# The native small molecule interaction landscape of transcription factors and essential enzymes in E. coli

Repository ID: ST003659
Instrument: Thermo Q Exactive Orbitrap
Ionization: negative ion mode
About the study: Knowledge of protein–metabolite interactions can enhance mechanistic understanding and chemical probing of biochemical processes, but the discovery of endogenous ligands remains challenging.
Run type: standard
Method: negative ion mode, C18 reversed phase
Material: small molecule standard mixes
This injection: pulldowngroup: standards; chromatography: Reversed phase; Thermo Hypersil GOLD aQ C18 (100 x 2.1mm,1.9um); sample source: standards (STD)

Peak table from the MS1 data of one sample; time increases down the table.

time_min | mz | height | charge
4.29 | 329.233 | 3.3e4 | -
4.29 | 315.254 | 3.2e4 | -
4.29 | 571.226 | 3.0e4 | -
4.29 | 163.986 | 2.7e4 | -
4.29 | 502.861 | 2.5e4 | -
4.29 | 454.824 | 2.4e4 | -
4.31 | 429.231 | 1.1e5 | 1
4.31 | 447.242 | 9.9e4 | -
4.31 | 501.289 | 6.8e4 | -
4.31 | 497.219 | 4.0e4 | -
4.31 | 443.227 | 3.8e4 | -
4.31 | 543.225 | 3.3e4 | -
4.32 | 651.201 | 6.8e4 | -
4.32 | 225.149 | 5.4e4 | -
4.32 | 577.200 | 4.9e4 | -
4.32 | 462.833 | 3.0e4 | -
4.32 | 362.941 | 2.7e4 | -
4.32 | 486.814 | 2.4e4 | -
4.34 | 669.267 | 1.2e5 | -
4.34 | 605.251 | 6.0e4 | -
4.34 | 398.853 | 2.9e4 | -
4.34 | 502.845 | 2.9e4 | -
4.34 | 470.993 | 2.8e4 | -
4.34 | 267.196 | 2.7e4 | -
4.34 | 236.906 | 2.6e4 | -
4.34 | 226.965 | 2.5e4 | -
4.36 | 411.157 | 6.4e4 | -
4.36 | 315.145 | 3.0e4 | -
4.36 | 264.935 | 2.5e4 | -
4.37 | 319.097 | 8.9e4 | -
4.37 | 353.215 | 7.5e4 | -
4.37 | 182.945 | 2.7e4 | -
4.37 | 199.006 | 2.4e4 | -
4.39 | 325.238 | 6.9e4 | -
4.39 | 458.874 | 2.7e4 | -
4.39 | 381.246 | 2.7e4 | -
4.39 | 473.275 | 2.6e4 | -
4.41 | 389.181 | 2.6e4 | -
4.42 | 221.154 | 7.2e4 | -
4.42 | 323.187 | 4.6e4 | -
4.42 | 283.228 | 4.3e4 | -
4.42 | 507.281 | 2.1e4 | -
4.44 | 197.942 | 2.5e4 | -
4.44 | 322.928 | 2.4e4 | -
4.46 | 283.929 | 3.2e4 | -
4.46 | 239.953 | 2.6e4 | -
4.46 | 378.864 | 2.4e4 | -
4.46 | 212.075 | 2.1e4 | -
4.47 | 164.983 | 3.8e4 | -
4.47 | 339.254 | 2.8e4 | -
4.47 | 452.832 | 2.7e4 | -
4.47 | 355.898 | 2.7e4 | -
4.47 | 643.193 | 2.7e4 | -
4.47 | 320.924 | 2.2e4 | -
4.47 | 235.995 | 2.1e4 | -
4.47 | 256.946 | 2.0e4 | -
4.47 | 247.963 | 2.0e4 | -
4.49 | 269.212 | 1.3e5 | -
4.49 | 565.263 | 1.2e5 | -
4.49 | 313.079 | 1.1e5 | -
4.49 | 297.047 | 6.8e4 | -
4.49 | 394.892 | 3.0e4 | -
4.49 | 260.956 | 2.6e4 | -
4.49 | 402.882 | 2.5e4 | -
4.49 | 520.838 | 2.2e4 | -
4.49 | 311.056 | 2.1e4 | -
4.51 | 250.920 | 7.9e4 | -
4.51 | 238.894 | 3.4e4 | -
4.51 | 717.230 | 2.8e4 | -
4.53 | 287.071 | 7.5e4 | -
4.53 | 605.250 | 4.1e4 | -
4.53 | 355.285 | 3.0e4 | -
4.53 | 536.817 | 2.7e4 | -
4.53 | 442.842 | 2.6e4 | -
4.53 | 494.837 | 2.2e4 | -
4.53 | 384.874 | 2.2e4 | -
4.53 | 355.159 | 2.1e4 | -
4.54 | 700.273 | 4.5e4 | -
4.54 | 150.953 | 3.2e4 | -
4.54 | 340.995 | 2.5e4 | -
4.54 | 492.844 | 2.5e4 | -
4.54 | 398.854 | 2.3e4 | -
4.54 | 248.953 | 2.2e4 | -
4.56 | 474.286 | 9.0e4 | -
4.56 | 508.854 | 2.6e4 | -
4.56 | 271.192 | 2.1e4 | -
4.60 | 593.251 | 3.6e4 | -
4.60 | 412.850 | 3.4e4 | -
4.60 | 236.979 | 2.7e4 | -
4.60 | 155.070 | 2.6e4 | -
4.60 | 369.265 | 2.6e4 | -
4.61 | 440.864 | 8.0e4 | -
4.61 | 211.973 | 2.8e4 | -
4.61 | 268.887 | 2.3e4 | -
4.61 | 427.307 | 2.2e4 | -
4.61 | 182.945 | 1.9e4 | -
4.63 | 264.955 | 2.3e4 | -
4.65 | 349.242 | 6.5e4 | -
4.65 | 488.813 | 2.4e4 | -
4.66 | 271.228 | 8.5e4 | -
4.66 | 362.904 | 7.4e4 | -
4.66 | 185.117 | 3.0e4 | -
4.66 | 223.028 | 2.7e4 | -
4.66 | 293.212 | 2.4e4 | -
4.66 | 283.155 | 2.1e4 | -
4.68 | 185.154 | 8.8e4 | -
4.68 | 387.286 | 4.0e4 | -
4.70 | 295.228 | 6.6e4 | -
4.70 | 383.280 | 5.7e4 | -
4.70 | 214.909 | 2.6e4 | -
4.70 | 283.191 | 2.1e4 | -
4.70 | 203.021 | 2.0e4 | -
4.72 | 250.063 | 1.2e5 | 2
4.72 | 298.247 | 6.2e4 | -
4.72 | 240.951 | 2.4e4 | -
4.72 | 211.958 | 2.3e4 | -
4.72 | 167.018 | 2.2e4 | -
4.72 | 465.234 | 2.2e4 | -
4.72 | 285.244 | 2.1e4 | -
4.73 | 299.223 | 3.2e4 | -
4.73 | 420.304 | 2.5e4 | -
4.73 | 182.945 | 2.0e4 | -
4.75 | 323.942 | 2.0e4 | -
4.77 | 254.941 | 2.5e4 | -
4.78 | 260.922 | 3.4e4 | -
4.78 | 454.274 | 2.3e4 | -
4.78 | 269.176 | 2.1e4 | -
4.80 | 605.250 | 3.4e4 | -
4.82 | 385.190 | 2.3e4 | -
4.84 | 371.280 | 3.4e4 | -
4.84 | 200.968 | 2.6e4 | -
4.84 | 397.296 | 2.5e4 | -
4.84 | 494.837 | 2.5e4 | -
4.84 | 532.837 | 2.4e4 | -
4.84 | 562.793 | 2.4e4 | -
4.85 | 311.259 | 7.0e4 | -
4.85 | 286.952 | 2.7e4 | -
4.85 | 417.212 | 2.7e4 | -
4.85 | 260.956 | 2.7e4 | -
4.87 | 575.239 | 1.2e5 | 1
4.87 | 217.034 | 8.4e4 | -
4.87 | 592.239 | 8.0e4 | -
4.87 | 381.182 | 7.1e4 | -
4.87 | 705.196 | 6.5e4 | -
4.87 | 675.255 | 5.8e4 | -
4.87 | 311.021 | 4.4e4 | -
4.87 | 232.046 | 4.4e4 | -
4.87 | 502.845 | 4.4e4 | -
4.87 | 325.036 | 4.1e4 | -
4.87 | 458.873 | 3.8e4 | -
4.87 | 233.043 | 3.5e4 | -
4.87 | 158.011 | 3.5e4 | -
4.87 | 199.006 | 3.2e4 | -
4.87 | 297.945 | 3.0e4 | -
4.87 | 199.097 | 2.9e4 | -
4.87 | 279.036 | 2.9e4 | -
4.87 | 554.826 | 2.8e4 | -
4.87 | 388.865 | 2.8e4 | -
4.87 | 576.810 | 2.5e4 | -
4.87 | 235.995 | 2.4e4 | -
4.89 | 219.027 | 1.2e5 | -
4.89 | 663.222 | 1.1e5 | 1
4.89 | 266.017 | 8.8e4 | -
4.89 | 267.014 | 8.3e4 | -
4.89 | 281.029 | 7.9e4 | -
4.89 | 280.032 | 7.8e4 | -
4.89 | 629.248 | 7.7e4 | -
4.89 | 159.007 | 5.8e4 | -
4.89 | 685.168 | 5.8e4 | -
4.89 | 310.024 | 5.1e4 | -
4.89 | 222.010 | 4.9e4 | -
4.89 | 325.984 | 4.3e4 | -
4.89 | 262.976 | 4.1e4 | -
4.89 | 933.458 | 3.8e4 | -
4.89 | 158.151 | 3.5e4 | -
4.89 | 203.021 | 3.0e4 | -
4.89 | 266.933 | 2.9e4 | -
4.90 | 472.853 | 6.6e4 | -
4.90 | 223.006 | 5.6e4 | -
4.90 | 324.040 | 5.3e4 | -
4.90 | 405.268 | 4.7e4 | -
4.90 | 353.270 | 4.5e4 | -
4.90 | 315.145 | 3.4e4 | -
4.90 | 292.013 | 3.3e4 | -
4.90 | 389.182 | 3.0e4 | -
4.90 | 293.010 | 2.9e4 | -
4.92 | 178.999 | 8.0e4 | -
4.92 | 270.993 | 4.1e4 | -
4.92 | 292.929 | 3.3e4 | -
4.92 | 162.954 | 3.2e4 | -
4.92 | 518.841 | 3.0e4 | -
4.92 | 522.831 | 2.7e4 | -
4.92 | 523.275 | 2.5e4 | -
4.94 | 165.040 | 1.1e5 | -
4.94 | 623.261 | 9.2e4 | -
4.94 | 613.231 | 9.1e4 | -
4.94 | 193.014 | 5.5e4 | -
4.94 | 633.282 | 4.9e4 | -
4.94 | 654.459 | 3.4e4 | -
4.94 | 313.275 | 3.2e4 | -
